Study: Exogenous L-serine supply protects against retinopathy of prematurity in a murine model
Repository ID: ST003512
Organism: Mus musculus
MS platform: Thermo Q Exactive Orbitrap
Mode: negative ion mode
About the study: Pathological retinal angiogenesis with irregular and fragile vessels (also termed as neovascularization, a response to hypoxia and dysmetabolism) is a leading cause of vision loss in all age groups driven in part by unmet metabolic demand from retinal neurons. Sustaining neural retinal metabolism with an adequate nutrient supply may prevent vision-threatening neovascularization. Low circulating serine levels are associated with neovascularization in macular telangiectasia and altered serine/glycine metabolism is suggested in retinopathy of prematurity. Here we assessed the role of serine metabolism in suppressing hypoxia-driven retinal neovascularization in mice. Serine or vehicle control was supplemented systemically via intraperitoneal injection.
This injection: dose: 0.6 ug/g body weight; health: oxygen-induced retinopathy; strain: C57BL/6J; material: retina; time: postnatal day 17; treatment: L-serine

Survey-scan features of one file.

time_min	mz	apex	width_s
6.72	111.0185	4.8e6	16
6.72	243.0609	2.2e6	16
6.72	306.0566	3.9e5	15
6.72	487.1304	3.8e5	12
6.72	279.0376	1.2e5	16
6.82	89.0379	3.4e5	4
6.82	89.0071	1.7e5	6
6.88	89.0076	6.5e5	9
6.88	89.0378	6.0e5	5
6.88	186.0440	3.4e5	5
6.93	89.0382	8.1e5	14
6.95	89.0074	8.8e5	5
6.97	129.0177	8.0e5	18
6.97	186.0440	3.9e5	5
6.97	87.0075	2.0e5	17
6.99	89.0228	9.0e7	17
6.99	187.0404	1.8e6	14
6.99	191.0182	1.2e6	18
6.99	221.0109	3.9e5	14
7.01	103.0386	2.9e6	17
7.03	89.0076	9.4e5	9
7.06	270.9742	1.5e5	15
7.08	157.0116	1.7e5	18
7.08	199.0362	1.4e5	14
7.08	160.0598	1.4e5	14
7.10	89.0074	3.5e5	4
7.10	107.0429	2.9e5	41
7.12	135.0296	6.5e6	15
7.12	89.0383	3.7e5	8
7.12	89.0084	2.6e5	5
7.12	105.0444	2.0e5	30
7.12	89.0080	1.8e5	5
7.12	293.0505	1.7e5	15
7.12	146.0442	1.5e5	14
7.12	112.0501	1.1e5	15
7.12	134.0457	1.1e5	27
7.14	221.0109	1.7e6	4
7.14	177.0390	2.5e5	8
7.23	124.9899	2.9e6	12
7.34	164.0701	2.4e6	17
